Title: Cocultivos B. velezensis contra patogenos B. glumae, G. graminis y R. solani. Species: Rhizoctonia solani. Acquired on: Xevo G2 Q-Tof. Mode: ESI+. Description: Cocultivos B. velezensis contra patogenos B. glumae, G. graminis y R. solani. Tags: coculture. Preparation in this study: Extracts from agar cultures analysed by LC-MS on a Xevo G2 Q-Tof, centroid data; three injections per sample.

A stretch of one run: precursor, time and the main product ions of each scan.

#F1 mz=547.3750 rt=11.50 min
above 25% of base peak: 403.2554 547.3729
5-25%: 345.2118 404.2592
below 5%: 303.1645 346.2159 361.2063 363.2169 405.2607

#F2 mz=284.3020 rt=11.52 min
above 25% of base peak: 284.3018
5-25%: 72.0479 102.0955 116.1103
below 5%: 70.0674 81.0749 88.0775 95.0856 100.0781 103.0959 106.0912 130.1270 138.9544 144.1458

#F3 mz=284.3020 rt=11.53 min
above 25% of base peak: 284.3019
5-25%: 102.0966 116.1120
below 5%: 71.0897 72.0479 85.1048 86.0629 88.0779 95.0896 100.0802 103.0952 106.0905 143.9641 270.2818

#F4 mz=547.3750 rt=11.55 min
above 25% of base peak: 403.2552 547.3727
5-25%: 345.2106 404.2565
below 5%: 187.0770 287.1661 303.1664 346.2176 361.2038 405.2550

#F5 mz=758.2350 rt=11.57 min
above 25% of base peak: 147.0702 221.0905 281.0582 341.0259
5-25%: 149.0495 207.0382 267.0077 282.0591 283.0565 326.9745 342.0266 343.0244 355.0797 415.0461

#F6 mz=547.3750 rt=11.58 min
above 25% of base peak: 403.2551 547.3727
5-25%: 345.2119 404.2594
below 5%: 298.3531 303.1602 346.2116 361.2048 362.2129

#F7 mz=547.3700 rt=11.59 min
above 25% of base peak: 403.2549 547.3730
5-25%: 345.2117 404.2554
below 5%: 187.0790 298.3539 303.1663 346.2161 361.2087 362.2115 363.2279 405.2598

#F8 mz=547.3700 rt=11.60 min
above 25% of base peak: 403.2563 547.3733
5-25%: 345.2129 361.2093 404.2640
below 5%: 81.0716 83.0534 83.0932 121.1022 174.1322 296.3375 298.3557 346.2076 362.2081

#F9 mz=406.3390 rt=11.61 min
above 25% of base peak: 81.0733 91.0575 93.0751 95.0854 105.0742 107.0909 109.1049 121.1038 123.1189 133.1049 145.1062 147.1233 159.1241 187.1541

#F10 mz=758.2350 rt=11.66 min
above 25% of base peak: 147.0703 221.0907 281.0581 341.0264
5-25%: 73.0503 149.0500 207.0381 267.0068 282.0595 283.0569 326.9745 342.0272 355.0779 415.0463

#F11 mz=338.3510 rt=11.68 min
above 25% of base peak: 77.0388 79.0577 81.0730 83.0887 84.0867 86.0993 93.0748 95.0880 97.1055 107.0899 110.1031 111.0822 121.1064 248.9881

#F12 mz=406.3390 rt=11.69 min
above 25% of base peak: 81.0739 93.0732 95.0887 107.0911 109.1054 119.0915 121.1078 133.1052 135.1210 147.1229 149.1375 173.1355 184.0743
5-25%: 91.0565

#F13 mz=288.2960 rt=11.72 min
above 25% of base peak: 70.0692 88.0800 106.0893 288.2977
5-25%: 62.0561 116.0837 117.0553 132.0881 158.1000 192.9903 249.0069 252.9510 270.2927 271.3190

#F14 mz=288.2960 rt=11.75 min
above 25% of base peak: 70.0690 88.0800 106.0912
5-25%: 71.0877 91.0543 117.0569 130.9725 152.0756 173.0627 178.1209 178.9767 186.0869 235.9529 270.2793

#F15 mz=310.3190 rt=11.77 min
above 25% of base peak: 72.0483
5-25%: 73.0483 81.0715 100.0813 114.0961 128.1115 142.1308 145.1091
below 5%: 79.0567 93.0732 105.0741 107.0829 131.0906 210.8825

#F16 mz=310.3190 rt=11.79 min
above 25% of base peak: 72.0480
5-25%: 93.0754 100.0782 114.0940 128.1093
below 5%: 67.0566 93.0637 95.0875 105.0744 119.0878 131.0897 159.1033 209.8827 310.3169

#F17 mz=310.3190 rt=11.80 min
above 25% of base peak: 72.0479
5-25%: 95.0913 97.0673 100.0793 114.0977 117.0649 128.1129 145.0993 209.8732
below 5%: 81.0741 83.0870 93.0729 161.1355 252.9726

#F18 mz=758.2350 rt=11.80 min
above 25% of base peak: 147.0702 221.0907 281.0586 326.9751 341.0264
5-25%: 149.0498 207.0387 267.0070 282.0591 283.0550 324.9944 342.0272 355.0788 415.0456

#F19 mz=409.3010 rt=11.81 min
above 25% of base peak: 81.0724 91.0578 93.0738 95.0894 105.0726 107.0875 109.1062 121.1042 131.0914 133.1062 159.1216 161.1368 175.1522 409.3058

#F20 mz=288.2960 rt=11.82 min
above 25% of base peak: 88.0781 106.0894 288.2951
5-25%: 70.0676 71.0820 85.1033 102.0972 157.1037 178.9744 207.0031 210.9996 233.1601 248.9901 270.2792

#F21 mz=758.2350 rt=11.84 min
above 25% of base peak: 147.0703 221.0909 281.0584 326.9747 341.0263
5-25%: 73.0504 149.0504 207.0388 267.0065 282.0589 283.0571 342.0270 355.0789 415.0471

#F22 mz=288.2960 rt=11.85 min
above 25% of base peak: 85.1000 88.0801 106.0903 248.9961 288.2983
5-25%: 70.0683 71.0912 95.0885 102.0958 119.0908 158.1197 189.0822 249.9996 270.2793

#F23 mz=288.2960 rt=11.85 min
above 25% of base peak: 88.0792 102.0936 106.0896 194.0634 288.2929
5-25%: 70.0688 89.0421 118.0745 135.0520 138.9576 249.9890 251.0085 270.2883 271.2931

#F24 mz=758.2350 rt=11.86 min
above 25% of base peak: 147.0700 221.0907 281.0580 326.9745 341.0256
5-25%: 73.0500 149.0499 207.0378 267.0061 282.0585 283.0562 342.0259 355.0777 415.0475

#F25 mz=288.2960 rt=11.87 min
above 25% of base peak: 70.0687 88.0807 106.0896 288.2928
5-25%: 79.0544 107.0938 118.0717 156.0890 174.0930 245.1221 250.9772 254.1261 266.8819 270.2825

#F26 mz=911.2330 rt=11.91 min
above 25% of base peak: 911.2336
below 5%: 147.0670 149.0507 207.0363 221.0840 268.9972 281.0581 282.0576 283.0615 341.0260 342.0241 343.0228 344.0171 345.0111

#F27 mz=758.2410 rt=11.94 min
above 25% of base peak: 147.0701 221.0908 281.0583 326.9738 341.0257
5-25%: 73.0503 149.0499 207.0381 267.0070 282.0587 283.0556 342.0266 355.0779 415.0462

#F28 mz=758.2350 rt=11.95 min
above 25% of base peak: 147.0701 221.0904 281.0583 326.9743 341.0258
5-25%: 73.0500 149.0504 207.0378 267.0067 282.0588 283.0542 342.0269 355.0785 415.0458

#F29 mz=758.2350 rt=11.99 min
above 25% of base peak: 147.0702 221.0903 281.0584 326.9742 341.0262
5-25%: 73.0506 149.0499 207.0383 267.0072 282.0596 283.0563 342.0273 355.0786 415.0468

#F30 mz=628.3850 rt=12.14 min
above 25% of base peak: 134.0642 136.0437 404.1325 516.2602 628.3869
5-25%: 405.1349 517.2651
below 5%: 135.0663 137.0485 248.1710 518.2656
